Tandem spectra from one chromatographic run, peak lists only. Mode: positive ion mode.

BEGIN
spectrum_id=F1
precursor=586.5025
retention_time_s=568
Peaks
59.067,40 88.113,958 133.086,50
301.139,45 313.287,46 327.206,32
355.295,123 397.293,35 397.317,52
425.325,90 425.361,125 509.337,59
569.416,62 586.508,1000
END

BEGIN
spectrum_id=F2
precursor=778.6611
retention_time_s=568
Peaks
221.049,123 237.041,66 253.036,42
473.332,189 479.307,66 489.329,55
491.337,179 713.585,63 725.606,60
731.586,43 743.621,1000 760.637,66
761.635,302 778.656,775
END

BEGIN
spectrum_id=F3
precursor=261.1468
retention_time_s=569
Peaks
98.976,1000 99.979,367 116.988,85
140.001,199 141.004,179 158.996,379
159.029,166 159.999,353 160.036,137
177.005,126 201.026,125 201.061,77
219.042,80 226.154,81
END

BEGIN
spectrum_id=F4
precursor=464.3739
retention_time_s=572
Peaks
74.098,503 88.111,106 149.023,69
171.143,49 223.059,84 343.016,35
361.023,36 404.100,113 429.099,39
447.341,218 464.370,1000
END

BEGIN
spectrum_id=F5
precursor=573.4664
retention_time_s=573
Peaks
59.064,230 88.116,24 102.128,17
109.103,36 155.144,11 327.257,31
355.280,194 356.270,48 356.290,299
383.320,407 384.316,1000 411.352,243
412.344,328 412.370,52
END

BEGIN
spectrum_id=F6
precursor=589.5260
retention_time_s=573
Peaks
59.060,190 59.066,80 88.115,18
198.165,41 199.120,14 413.254,39
470.363,146 589.531,1000
END

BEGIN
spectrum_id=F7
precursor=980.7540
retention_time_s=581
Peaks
291.232,72 347.258,16 655.493,112
963.728,1000 980.754,255
END

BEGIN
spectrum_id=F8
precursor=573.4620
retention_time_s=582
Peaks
59.062,122 59.069,51 102.125,31
155.143,82 183.188,133 327.252,74
355.270,58 355.300,77 356.281,202
356.299,38 383.317,497 384.318,1000
411.343,144 412.354,445
END

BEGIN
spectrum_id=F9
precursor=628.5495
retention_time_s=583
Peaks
95.056,35 101.058,85 102.129,159
327.244,85 355.075,82 355.283,146
383.326,42 411.346,232 411.374,29
439.373,232 439.392,179 439.421,45
467.406,668 628.551,1000
END

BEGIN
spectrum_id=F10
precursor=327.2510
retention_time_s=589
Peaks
57.073,101 77.040,19 88.114,30
98.983,29 127.112,129 137.021,20
152.062,57 153.073,30 215.026,45
224.976,198 251.047,53 266.989,316
310.231,20 327.253,1000
END

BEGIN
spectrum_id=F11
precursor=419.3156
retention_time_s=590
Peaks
88.113,88 149.024,523 229.145,139
229.176,192 230.181,171 258.179,175
293.176,107 332.977,85 332.995,114
358.954,122 359.050,103 383.305,172
384.319,1000 419.320,746
END

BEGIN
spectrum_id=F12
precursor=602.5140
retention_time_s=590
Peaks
88.113,686 212.118,100 212.176,53
384.321,54 395.954,55 412.350,70
413.275,42 439.380,58 440.392,72
441.372,58 441.393,36 497.909,46
525.208,79 602.519,1000
END

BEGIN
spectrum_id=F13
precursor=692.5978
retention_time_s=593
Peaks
161.095,48 191.109,33 191.181,35
205.119,31 205.191,39 415.321,36
455.349,104 483.386,97 497.389,40
577.500,43 675.500,33 675.563,229
675.593,57 692.598,1000
END

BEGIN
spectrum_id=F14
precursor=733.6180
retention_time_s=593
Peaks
59.063,98 88.109,9 698.690,111
733.623,1000
END

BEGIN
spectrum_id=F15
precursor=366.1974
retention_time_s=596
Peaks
88.113,524 149.024,21 201.046,133
218.107,17 220.968,50 222.976,34
262.008,14 279.093,1000 281.025,24
314.927,35 325.135,36 349.227,42
349.293,54 366.194,161
END

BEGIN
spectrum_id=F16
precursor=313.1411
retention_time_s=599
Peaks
62.983,21 65.041,22 91.055,851
105.029,59 144.984,33 149.023,1000
205.084,208 226.989,105 269.034,81
271.937,145 289.944,37 289.958,29
296.198,44 313.142,288
END

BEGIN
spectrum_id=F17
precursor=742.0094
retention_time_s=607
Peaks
524.475,10 576.842,10 577.850,260
659.928,115 706.676,9 742.006,1000
END

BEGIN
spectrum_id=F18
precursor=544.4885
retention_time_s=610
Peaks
57.073,15 127.112,39 155.143,62
327.252,84 355.285,1000 383.316,654
END

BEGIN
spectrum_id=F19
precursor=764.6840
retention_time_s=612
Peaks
88.113,48 102.128,87 184.071,12
327.283,11 413.265,19 415.015,12
579.534,1000 704.636,15 746.766,10
747.516,12 747.609,25 747.779,17
END

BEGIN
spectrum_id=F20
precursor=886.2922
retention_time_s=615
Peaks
580.829,44 581.835,527 582.838,45
612.886,21 613.891,275 614.896,22
883.450,7 886.295,1000
END

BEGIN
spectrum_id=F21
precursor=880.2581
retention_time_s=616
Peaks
575.800,105 576.805,168 577.808,117
578.817,122 579.825,72 580.819,40
581.834,20 607.855,74 608.861,75
609.865,73 610.869,60 611.880,26
612.890,30 880.258,1000
END

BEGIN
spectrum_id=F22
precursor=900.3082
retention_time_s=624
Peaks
593.961,5 594.846,14 595.854,198
596.858,222 597.864,68 598.856,8
610.873,23 611.879,114 612.883,90
613.891,26 900.312,1000
END

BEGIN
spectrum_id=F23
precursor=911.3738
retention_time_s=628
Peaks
605.841,71 606.848,755 607.854,1000
608.860,879 609.866,697 610.871,547
611.879,392 612.884,239 613.890,85
908.383,28
END

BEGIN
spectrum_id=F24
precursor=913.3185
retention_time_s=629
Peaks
607.853,39 608.860,389 609.867,451
610.872,379 611.879,261 612.884,163
613.889,72 614.895,9 910.390,8
913.318,1000
END

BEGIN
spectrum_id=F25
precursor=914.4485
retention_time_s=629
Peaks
608.860,118 609.866,918 610.873,1000
611.879,834 612.884,514 613.891,229
614.895,38 911.385,31
END

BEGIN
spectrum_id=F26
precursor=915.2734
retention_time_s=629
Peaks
609.867,140 610.873,964 611.879,1000
612.886,710 613.892,304 614.894,43
912.392,29
END

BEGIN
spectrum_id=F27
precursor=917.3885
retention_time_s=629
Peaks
610.896,51 611.880,287 612.884,1000
613.891,767 614.898,200 615.898,19
914.394,56
END

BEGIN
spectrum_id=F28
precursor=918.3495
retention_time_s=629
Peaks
611.907,63 612.885,348 613.890,1000
614.898,344 615.516,68 615.708,12
615.897,68 915.397,50 918.348,801
END

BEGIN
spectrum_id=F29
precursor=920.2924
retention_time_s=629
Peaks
612.884,39 613.891,413 614.896,952
615.899,1000 616.900,51 917.391,20
END

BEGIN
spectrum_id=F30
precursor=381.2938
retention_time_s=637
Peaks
88.116,22 102.129,99 103.133,87
214.953,50 244.927,54 258.997,18
260.952,135 277.068,19 279.096,19
280.088,58 302.877,40 320.945,164
381.295,1000
END

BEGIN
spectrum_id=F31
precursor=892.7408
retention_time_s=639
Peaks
281.013,30 295.067,20 323.100,106
339.095,55 575.376,221 591.357,36
591.377,49 593.387,90 815.617,120
827.653,671 845.668,588 857.707,1000
875.709,358 892.743,687
END

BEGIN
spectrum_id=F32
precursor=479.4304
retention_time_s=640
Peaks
88.113,1000 89.116,224
END

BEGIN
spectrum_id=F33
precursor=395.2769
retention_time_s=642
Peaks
102.129,36 180.981,67 228.939,36
235.189,37 248.943,28 274.938,20
353.945,157 360.311,11 378.271,23
395.278,1000
END

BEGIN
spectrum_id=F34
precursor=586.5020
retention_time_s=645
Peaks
59.062,30 88.113,1000 102.128,52
169.122,17 355.281,24 383.314,126
397.292,77 413.272,131 425.354,80
425.376,159 569.428,461 586.510,939
END

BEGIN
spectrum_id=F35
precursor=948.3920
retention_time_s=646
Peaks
611.872,107 612.879,112 643.937,213
644.937,110 645.940,64 645.971,25
647.008,8 948.397,1000
END

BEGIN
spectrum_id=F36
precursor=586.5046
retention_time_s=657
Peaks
59.063,26 88.113,555 102.127,24
125.139,16 127.111,11 327.259,9
383.321,19 397.308,29 425.338,44
425.361,79 551.497,11 569.419,57
586.507,1000
END

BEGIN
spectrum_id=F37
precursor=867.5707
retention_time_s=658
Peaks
253.252,19 579.534,1000 580.538,701
END

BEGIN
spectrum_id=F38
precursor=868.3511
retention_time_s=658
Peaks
253.252,13 579.534,510 580.538,1000
581.541,23
END

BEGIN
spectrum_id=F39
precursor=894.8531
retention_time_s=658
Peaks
324.102,19 577.364,22 577.386,9
594.396,24 817.621,14 819.632,13
829.658,114 846.677,11 847.679,141
859.702,134 859.729,54 877.711,23
877.736,42 894.840,1000
END

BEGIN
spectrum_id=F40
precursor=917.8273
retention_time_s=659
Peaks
69.047,156 88.113,11 580.526,17
612.878,205 613.886,87 840.471,26
845.665,7 857.790,40 857.818,105
914.850,28 917.826,1000
END

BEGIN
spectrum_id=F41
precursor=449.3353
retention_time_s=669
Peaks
59.062,1000 88.110,37 284.964,33
360.977,74 368.339,56
END

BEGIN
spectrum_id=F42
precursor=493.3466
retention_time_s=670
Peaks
60.084,32 102.128,1000 103.132,218
327.261,26 349.237,35 493.349,315
END

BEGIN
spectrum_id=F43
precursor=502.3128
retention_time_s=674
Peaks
88.113,455 127.115,33 313.200,28
313.232,70 327.250,141 341.234,186
341.273,168 355.309,33 359.184,58
441.990,22 467.406,85 467.431,30
485.345,58 502.320,1000
END

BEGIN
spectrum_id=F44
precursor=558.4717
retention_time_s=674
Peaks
59.059,18 59.065,28 88.113,1000
127.108,44 327.246,57 355.281,371
369.263,217 369.276,30 383.318,159
397.290,134 397.325,270 439.286,17
541.411,37 558.468,698
END

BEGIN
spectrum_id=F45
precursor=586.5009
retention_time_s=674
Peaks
88.113,975 89.066,33 313.279,68
355.296,49 383.322,70 397.284,29
397.295,29 397.305,57 425.366,111
551.482,34 551.503,67 569.412,104
569.439,55 586.503,1000
END

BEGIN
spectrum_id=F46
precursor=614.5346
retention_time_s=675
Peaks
88.113,740 281.013,119 282.992,67
313.266,56 327.254,117 341.307,70
453.397,148 563.338,334 579.370,57
579.528,346 597.376,207 597.405,58
597.497,58 614.528,1000
END

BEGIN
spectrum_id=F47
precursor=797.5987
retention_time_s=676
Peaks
109.100,40 147.114,46 161.130,50
247.239,42 309.217,88 368.245,73
369.240,85 369.353,1000 524.471,35
737.432,72 737.461,69 737.585,794
755.586,261 797.599,690
END

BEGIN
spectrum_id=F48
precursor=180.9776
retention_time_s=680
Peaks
56.968,71 63.933,120 78.954,67
98.976,1000 98.999,69 103.959,112
121.961,114 122.978,122 122.988,167
139.968,300 140.004,159 158.010,106
163.970,204 180.981,426
END

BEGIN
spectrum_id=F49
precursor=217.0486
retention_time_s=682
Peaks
54.988,74 71.954,27 97.989,48
98.976,1000 116.985,97 117.070,29
133.973,42 157.021,76 158.012,822
173.081,27 175.988,83 176.023,73
199.041,33 217.049,85
END

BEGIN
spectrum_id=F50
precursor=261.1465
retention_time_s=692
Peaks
98.976,1000 99.979,327 140.000,411
141.004,204 142.031,193 156.970,102
158.997,365 159.019,102 159.999,99
160.036,179 178.009,108 180.975,136
201.062,287 220.060,285
END

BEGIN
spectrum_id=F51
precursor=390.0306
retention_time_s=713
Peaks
57.070,53 149.021,60 201.147,208
229.144,95 229.178,275 271.943,127
276.895,58 289.953,59 294.912,36
303.980,128 346.023,52 355.070,53
355.284,1000 373.301,81
END

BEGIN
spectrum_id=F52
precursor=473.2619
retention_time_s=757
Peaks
59.063,255 83.064,17 88.113,11
260.998,12 295.199,13 301.144,26
369.008,29 371.893,15 386.983,30
412.873,39 413.266,555 414.270,82
415.271,23 473.265,1000
END

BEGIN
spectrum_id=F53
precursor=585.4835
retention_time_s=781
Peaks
59.063,401 413.261,40 413.273,13
508.329,67 508.347,45 585.483,1000
END

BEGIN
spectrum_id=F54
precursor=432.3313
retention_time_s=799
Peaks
88.114,38 107.087,28 119.085,478
133.085,49 135.080,268 243.160,65
271.157,55 271.188,104 281.137,87
327.244,31 355.247,51 397.300,73
415.212,1000 432.332,69
END

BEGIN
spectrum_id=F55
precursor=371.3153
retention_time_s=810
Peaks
59.062,246 88.113,86 102.126,54
129.055,173 166.950,206 184.961,110
194.960,81 224.978,50 241.178,52
266.978,106 267.023,51 268.977,1000
288.946,50 371.311,255
END

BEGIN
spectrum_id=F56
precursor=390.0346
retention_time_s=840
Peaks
127.113,51 201.147,333 220.970,45
221.975,68 229.143,69 229.179,384
264.020,74 271.939,131 276.891,76
294.906,39 303.979,106 346.032,113
349.061,85 355.284,1000
END

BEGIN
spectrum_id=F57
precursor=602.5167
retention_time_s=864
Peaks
88.113,708 102.127,61 355.290,44
385.322,57 412.355,53 413.291,47
413.369,47 427.302,60 441.316,109
441.385,176 469.357,50 483.364,89
542.182,54 602.518,1000
END

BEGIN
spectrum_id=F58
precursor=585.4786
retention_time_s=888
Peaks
59.063,311 413.265,51 437.155,30
499.189,16 508.331,98 525.265,33
541.241,46 585.483,1000
END

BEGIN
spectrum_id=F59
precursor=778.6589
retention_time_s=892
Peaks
221.047,112 237.042,92 253.040,34
461.291,37 473.329,152 479.302,48
489.320,58 491.340,192 725.598,45
731.580,53 743.620,1000 760.650,21
761.629,305 778.656,842
END

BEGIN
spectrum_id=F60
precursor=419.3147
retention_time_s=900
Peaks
57.072,70 71.088,89 149.023,447
229.177,148 230.149,75 230.182,201
275.164,64 293.171,66 298.955,86
332.969,60 358.955,112 384.320,1000
402.332,66 419.316,494
END

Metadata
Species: Homo sapiens
Clinical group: epiretinal membrane
Material: vitreous body
Method: positive mode
Study: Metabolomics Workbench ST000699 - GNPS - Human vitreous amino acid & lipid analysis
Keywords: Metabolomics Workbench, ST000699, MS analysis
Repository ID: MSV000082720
